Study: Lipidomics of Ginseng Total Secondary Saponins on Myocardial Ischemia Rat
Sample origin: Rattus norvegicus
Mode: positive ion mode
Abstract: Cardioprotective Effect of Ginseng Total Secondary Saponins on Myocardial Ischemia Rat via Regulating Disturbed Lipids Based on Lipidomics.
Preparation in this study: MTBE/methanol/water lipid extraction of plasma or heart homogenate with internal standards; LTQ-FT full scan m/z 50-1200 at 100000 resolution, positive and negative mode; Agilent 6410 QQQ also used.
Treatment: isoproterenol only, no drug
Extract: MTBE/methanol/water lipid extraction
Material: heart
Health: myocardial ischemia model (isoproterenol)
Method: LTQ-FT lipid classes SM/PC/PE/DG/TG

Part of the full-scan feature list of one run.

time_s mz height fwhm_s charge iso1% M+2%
490 907.578 5.1e4 4 1 52 -
490 1043.703 3.2e4 6 1 50 -
490 997.623 1.1e4 4 - - -
491 544.337 7.8e4 7 1 24 -
491 476.275 2.5e4 6 - - -
495 814.577 2.4e4 11 - - -
495 511.303 2.0e4 5 - - -
495 528.329 1.7e4 6 - - -
495 792.594 1.3e4 8 - - -
495 504.309 1.2e4 6 - - -
496 480.308 1.2e5 6 1 27 -
496 528.308 9.5e4 5 1 30 -
496 701.493 1.7e4 9 1 39 -
496 502.290 1.7e4 4 - - -
496 1001.657 9.7e3 6 - - -
498 572.371 1.1e5 6 1 27 -
498 524.362 1.4e4 5 - - -
501 522.355 7.3e5 7 1 30 3
501 946.614 9.6e4 5 1 46 -
501 442.293 8.5e4 6 - - -
501 425.266 5.9e4 5 - - -
501 968.596 4.4e4 6 - - -
501 849.525 4.2e4 4 1 52 -
501 815.580 1.1e4 10 - - -
502 447.248 2.2e4 6 - - -
503 954.583 2.2e4 6 - - -
505 904.567 1.6e4 10 - - -
505 1001.658 9.2e3 6 - - -
506 480.308 2.7e5 6 1 25 -
506 530.324 2.5e5 6 1 29 -
506 482.360 5.6e4 5 - - -
506 548.371 4.2e4 5 - - -
506 1009.626 3.1e4 5 - - -
506 552.306 2.5e4 6 - - -
507 959.609 4.1e4 4 1 60 -
507 502.290 3.8e4 6 - - -
508 572.371 6.7e4 6 - - -
509 403.233 7.7e4 7 - - -
509 425.214 4.3e4 4 - - -
509 827.439 3.2e4 6 - - -
514 552.306 4.1e4 6 1 30 -
514 1059.640 2.2e4 4 - - -
515 530.324 3.4e5 6 1 27 -
516 510.355 6.2e4 5 1 29 -
516 704.265 3.9e4 12 1 49 -
516 980.598 2.4e4 5 1 59 -
516 713.198 1.0e4 37 - - -
517 468.308 8.7e4 9 1 25 -
517 451.282 4.9e4 7 1 25 -
518 644.207 4.8e4 14 1 35 -
518 548.371 3.3e4 6 - - -
518 473.264 2.8e4 6 - - -
518 433.271 1.2e4 4 - - -
521 618.361 5.8e4 6 1 30 -
521 601.334 4.5e4 6 1 30 -
521 508.376 2.8e4 7 - - -
521 623.316 2.8e4 6 - - -
521 583.324 1.8e4 5 - - -
521 680.514 1.2e4 10 - - -
522 518.324 4.3e4 6 - - -
524 501.297 1.7e4 6 - - -
525 440.373 2.2e4 6 - - -
527 548.296 1.2e4 6 - - -
528 526.314 7.1e4 7 1 30 -
528 518.324 1.1e4 3 - - -
530 712.194 2.2e4 32 - - -
530 712.245 1.6e4 20 1 42 -
530 411.287 1.5e4 6 - - -
530 556.339 1.2e4 6 - - -
530 927.661 1.0e4 6 - - -
531 814.577 3.4e4 17 - - -
531 701.493 3.3e4 14 1 40 -
532 696.537 8.8e3 30 - - -
534 815.580 1.8e4 16 - - -
541 482.324 1.5e5 7 - - -
543 530.345 9.1e3 7 - - -
547 524.371 3.0e6 6 1 25 3
547 546.353 3.1e5 6 1 27 -
547 1047.735 1.9e5 5 1 64 -
547 562.327 2.9e4 5 - - -
548 886.634 2.0e4 7 - - -
549 900.629 3.8e4 5 - - -
549 524.348 3.1e4 6 - - -
549 734.573 2.5e4 6 - - -
549 524.328 1.3e4 6 - - -
552 1005.688 1.0e5 6 1 49 -
554 482.324 1.2e6 6 1 26 2
554 963.641 4.5e5 6 1 52 15
554 504.306 9.4e4 8 1 19 -
554 985.623 5.2e4 6 1 32 -
555 528.308 1.1e4 6 - - -
556 526.288 1.2e4 8 - - -
559 934.614 7.8e4 5 1 49 -
559 550.386 3.3e4 6 - - -
560 470.324 2.9e5 6 1 25 -
560 453.297 2.3e5 5 1 24 -
560 905.587 2.0e5 5 1 49 13
560 475.279 7.1e4 6 1 26 -
560 922.614 6.8e4 4 1 50 -
560 927.569 6.5e4 5 1 41 -
560 435.287 4.6e4 7 - - -
561 504.308 2.4e4 6 - - -
561 487.282 2.4e4 7 - - -
561 509.264 2.0e4 9 - - -
564 497.261 1.3e4 8 - - -
565 508.340 4.0e4 5 - - -
565 463.282 1.6e4 8 - - -
565 524.371 1.3e4 11 - - -
565 480.309 1.2e4 6 - - -
566 485.264 2.1e4 4 - - -
566 809.622 1.4e4 9 - - -
568 442.389 4.9e4 5 - - -
568 510.392 1.1e4 4 - - -
568 704.264 8.7e3 9 - - -
571 815.580 1.8e4 13 - - -
575 686.573 1.9e4 4 - - -
575 468.345 1.1e4 6 - - -
576 691.527 9.2e3 4 - - -
577 538.387 2.5e4 6 1 32 -
577 468.405 1.4e4 6 - - -
577 644.207 1.1e4 19 - - -
579 425.214 1.3e4 17 - - -
583 496.340 1.8e4 7 1 24 -
585 702.496 1.9e4 11 - - -
587 680.449 8.4e3 7 - - -
587 494.420 9.8e3 4 - - -
588 738.604 2.4e4 6 - - -
588 743.559 1.3e4 5 - - -
589 461.264 2.5e4 8 - - -
591 439.282 1.5e4 6 1 24 -
591 899.538 1.2e4 7 - - -
603 654.331 1.9e4 6 1 37 -
604 552.402 9.2e3 8 - - -
609 510.355 1.0e4 11 - - -
614 470.420 1.7e4 5 - - -
626 603.269 1.3e4 7 - - -
629 701.493 1.2e5 38 1 38 7
629 814.577 1.2e5 9 1 39 11
629 927.661 1.8e4 7 1 81 -
629 717.466 1.0e4 7 - - -
629 708.481 9.4e3 4 - - -
630 704.265 8.4e3 19 - - -
631 733.453 9.2e3 7 - - -
635 955.601 1.3e4 6 - - -
636 449.303 5.3e4 4 - - -
636 403.233 3.8e4 7 - - -
636 738.387 3.0e4 5 - - -
636 505.269 2.2e4 6 - - -
636 535.351 1.3e4 5 - - -
637 467.313 1.7e5 6 1 24 -
637 717.457 1.7e5 5 1 43 10
637 489.295 1.3e5 6 1 24 -
637 484.340 8.9e4 6 1 20 -
642 425.215 1.8e4 13 - - -
646 644.208 1.2e4 30 - - -
646 413.266 1.0e4 6 - - -
646 404.236 9.5e3 18 - - -
647 580.433 9.1e3 4 - - -
649 948.505 1.8e4 14 - - -
649 717.467 1.2e4 12 - - -
650 925.520 1.2e5 13 1 46 -
650 814.577 1.1e5 14 1 45 -
650 463.318 1.4e4 8 - - -
650 545.402 1.2e4 5 - - -
650 928.665 1.0e4 6 - - -
651 696.537 2.5e4 9 1 40 -
651 447.344 2.3e4 8 - - -
651 809.622 2.0e4 11 1 55 -
652 942.546 2.1e5 13 1 51 -
652 442.389 5.5e4 7 1 28 -
652 947.502 3.2e4 13 - - -
653 679.511 7.1e4 15 1 45 -
653 792.595 4.0e4 14 1 42 -
653 927.660 1.8e4 11 - - -
653 498.452 1.1e4 6 - - -
656 907.510 1.0e4 10 1 70 -
660 425.214 1.5e4 6 - - -
663 803.543 2.6e5 9 1 53 15
663 798.587 1.0e5 9 1 55 14
663 819.516 4.9e4 9 1 59 -
664 429.240 9.4e4 10 1 26 -
664 455.296 1.8e4 9 - - -
664 477.394 1.0e4 7 - - -
665 675.676 6.2e4 5 1 47 -
665 495.405 1.0e4 9 - - -
666 403.233 3.6e4 16 - - -
667 413.266 1.7e5 9 1 25 -
667 454.293 5.9e4 9 - - -
667 442.389 1.8e4 7 - - -
668 425.215 1.4e4 14 - - -
668 447.344 1.0e4 6 - - -
671 880.510 2.1e4 8 1 51 -
672 944.563 3.2e4 8 1 42 -
672 927.537 2.1e4 8 1 59 -
672 863.483 1.3e4 8 - - -
673 404.236 1.0e4 11 - - -
673 603.269 9.5e3 6 - - -
675 463.378 5.6e4 5 - - -
675 512.467 1.0e4 10 - - -
676 455.296 1.0e4 7 - - -
